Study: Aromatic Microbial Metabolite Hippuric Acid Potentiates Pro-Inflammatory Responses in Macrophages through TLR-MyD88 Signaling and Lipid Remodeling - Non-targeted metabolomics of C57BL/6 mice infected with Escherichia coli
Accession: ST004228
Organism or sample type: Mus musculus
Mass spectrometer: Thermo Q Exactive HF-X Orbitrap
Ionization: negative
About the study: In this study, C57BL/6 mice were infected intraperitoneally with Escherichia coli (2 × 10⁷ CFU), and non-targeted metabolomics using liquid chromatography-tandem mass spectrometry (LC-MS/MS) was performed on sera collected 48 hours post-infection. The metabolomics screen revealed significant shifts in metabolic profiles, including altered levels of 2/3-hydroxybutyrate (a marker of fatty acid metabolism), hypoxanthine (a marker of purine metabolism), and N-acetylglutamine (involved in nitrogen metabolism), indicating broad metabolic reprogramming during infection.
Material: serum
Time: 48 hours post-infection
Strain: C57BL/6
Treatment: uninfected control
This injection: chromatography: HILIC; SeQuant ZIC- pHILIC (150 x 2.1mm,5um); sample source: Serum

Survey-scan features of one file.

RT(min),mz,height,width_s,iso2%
16.06,162.960,2.1e8,9,1
16.06,166.957,7.0e7,9,-
16.06,144.975,5.3e7,12,-
16.06,145.984,9.3e6,6,-
16.08,188.939,1.6e8,10,-
16.08,184.968,2.7e7,13,2
16.08,665.780,8.6e6,15,-
16.08,348.388,7.2e6,15,-
16.10,100.986,9.4e7,6,-
16.10,347.886,8.3e7,16,-
16.10,612.798,3.4e7,15,-
16.10,80.012,9.8e6,12,-
16.10,685.776,8.3e6,11,-
16.10,368.384,5.4e6,15,-
16.11,228.932,2.5e8,19,1
16.11,162.960,2.2e8,9,1
16.11,400.868,1.8e8,17,2
16.11,294.904,1.6e8,18,1
16.11,334.897,1.6e8,18,2
16.11,367.882,6.8e7,15,-
16.11,268.925,6.0e7,19,2
16.11,144.975,5.8e7,9,-
16.11,440.861,5.3e7,17,3
16.11,506.833,3.3e7,17,3
16.11,206.950,1.9e7,15,-
16.11,96.988,1.5e7,18,-
16.11,312.915,1.4e7,18,3
16.11,272.922,1.4e7,19,3
16.11,546.826,1.3e7,15,4
16.11,579.812,1.2e7,12,-
16.11,559.815,1.1e7,13,-
16.11,824.728,1.0e7,12,5
16.11,718.763,9.2e6,13,-
16.11,632.794,8.3e6,11,-
16.11,314.900,7.8e6,16,-
16.11,484.851,7.1e6,16,5
16.11,453.851,6.5e6,15,-
16.11,401.370,6.0e6,16,-
16.13,188.939,1.7e8,10,1
16.13,122.968,1.2e8,15,1
16.15,145.984,1.0e7,9,-
16.17,122.968,1.1e8,6,1
16.19,100.986,9.0e7,9,-
16.19,204.913,6.8e6,4,-
16.21,244.906,8.7e6,4,-
16.21,258.913,5.7e6,30,-
16.24,80.012,7.0e6,9,-
16.26,416.843,1.0e7,10,6
16.28,350.870,1.1e7,10,6
16.28,138.942,1.0e7,4,-
16.30,244.906,1.8e7,9,7
16.30,310.878,1.4e7,10,7
16.32,204.913,2.5e7,11,7
16.32,116.960,1.3e7,6,-
16.32,196.939,1.2e7,17,-
16.32,178.934,6.3e6,10,-
16.34,100.986,5.7e7,9,-
16.36,182.931,8.8e6,12,6
16.41,116.960,2.2e7,7,-
16.41,220.887,9.4e6,12,13
16.43,174.957,3.3e7,12,-
16.43,156.946,6.9e6,11,-
16.43,94.981,6.4e6,9,-
16.43,139.976,5.4e6,5,-
16.45,160.950,2.2e7,17,8
16.47,116.960,2.0e7,7,8
16.47,138.942,5.8e6,9,-
16.49,94.981,6.6e6,11,-
16.51,116.960,2.2e7,10,-
16.51,212.913,6.2e6,18,7
16.62,156.946,8.8e6,11,-
16.62,116.960,7.6e6,8,-
16.64,174.957,4.0e7,13,-
16.68,94.981,6.1e6,11,-
16.70,156.946,9.6e6,5,-
16.83,94.981,5.4e6,8,-
16.83,196.939,5.0e6,7,-
16.85,174.957,5.3e7,14,-
16.87,156.946,1.2e7,13,-
17.04,174.957,5.8e7,9,-
17.04,94.981,5.5e6,13,-
17.29,174.957,6.1e7,14,-
17.29,156.946,1.5e7,26,-
17.34,274.882,6.7e6,23,-
17.36,94.981,5.4e6,20,-
17.46,174.957,6.1e7,10,-
17.53,274.882,7.4e6,10,-
17.55,156.946,1.6e7,8,-
17.72,174.957,6.4e7,16,-
17.74,94.981,5.3e6,14,-
17.78,94.981,5.1e6,6,-
17.89,174.957,6.2e7,5,-
18.06,156.946,1.6e7,34,-
18.25,174.957,6.4e7,16,1
18.25,94.981,5.1e6,19,-
18.27,156.946,1.6e7,11,-
18.44,156.946,1.6e7,8,-
18.46,94.981,5.1e6,8,-
18.48,274.882,8.6e6,78,-
18.63,174.957,6.5e7,11,-
18.63,156.946,1.6e7,28,-
18.71,350.921,1.2e7,101,-
18.82,174.957,6.4e7,6,-
18.84,94.981,5.2e6,9,-
18.99,116.929,6.8e6,3,-
19.01,94.981,5.5e6,5,-
19.05,116.929,7.9e6,14,-
19.07,194.906,7.9e6,17,-
19.11,94.981,6.4e6,3,-
19.24,94.981,7.2e6,6,-
19.30,94.981,7.9e6,6,-
19.40,163.113,1.1e7,14,1
19.42,94.981,8.8e6,10,-
19.53,116.929,5.0e6,22,-
19.72,94.981,1.0e7,20,3
19.76,94.981,9.7e6,5,4
19.80,94.981,1.0e7,12,-
19.96,94.981,8.9e6,5,-
20.05,94.981,8.4e6,7,-
20.44,94.981,7.3e6,5,-
20.50,94.981,7.5e6,6,-
20.85,94.981,7.9e6,25,-
21.02,94.981,7.9e6,15,-
21.04,93.035,5.0e6,7,-
21.39,93.035,5.2e6,20,-
21.46,94.981,8.3e6,23,-
21.48,93.035,5.2e6,8,-
21.58,94.981,8.1e6,8,-
21.64,93.035,5.2e6,7,-
21.67,94.981,7.9e6,5,-
22.00,93.035,5.2e6,25,-
22.02,94.981,7.7e6,10,-
22.04,93.035,5.1e6,7,-
22.08,94.981,7.5e6,7,-
22.14,94.981,7.6e6,7,-
22.17,93.035,5.2e6,8,-
22.25,94.981,7.6e6,12,-
22.52,94.981,7.6e6,16,-
22.62,93.035,5.4e6,12,-
22.69,94.981,7.4e6,8,-
22.75,93.035,5.4e6,10,-
22.90,94.981,7.2e6,6,-
22.94,94.981,7.7e6,5,-
23.14,93.035,5.5e6,38,-
23.19,94.981,7.9e6,7,-
23.25,94.981,7.5e6,5,-
23.31,94.981,7.8e6,17,-
23.33,94.981,7.3e6,5,-
23.37,94.981,7.7e6,7,-
23.56,93.035,5.7e6,8,-
23.61,166.054,5.0e6,9,-
23.67,93.035,5.4e6,12,-
23.71,94.981,7.6e6,5,-
23.83,166.054,5.2e6,9,-
23.94,93.035,5.5e6,13,-
23.96,94.981,8.3e6,6,-
24.06,94.981,8.0e6,5,-
24.08,166.054,5.3e6,7,-
24.09,94.981,8.3e6,5,-
24.15,94.981,8.3e6,6,-
24.15,93.035,5.5e6,14,-
24.17,94.981,7.9e6,5,-
24.21,94.981,8.6e6,8,-
24.23,166.054,5.7e6,9,-
24.31,93.035,5.5e6,14,-
24.40,93.035,5.4e6,5,-
24.46,94.981,9.0e6,17,-
24.50,93.035,5.6e6,11,-
24.55,94.981,8.3e6,6,-
24.59,94.981,9.0e6,15,-
24.73,166.054,6.2e6,15,-
24.92,166.054,6.3e6,7,-
25.01,93.035,5.3e6,5,-
25.03,94.981,8.9e6,7,-
25.05,93.035,5.4e6,8,-
25.09,166.054,6.6e6,14,-
25.09,93.035,5.7e6,6,-
25.13,94.981,8.8e6,5,-
25.19,94.981,9.3e6,13,-
25.21,93.035,5.6e6,8,-
25.30,166.054,7.5e6,15,-
25.36,93.035,5.6e6,15,-
25.47,93.035,5.2e6,6,-
25.70,166.054,7.1e6,13,-
25.80,93.035,5.2e6,9,-
25.95,94.981,9.6e6,10,-
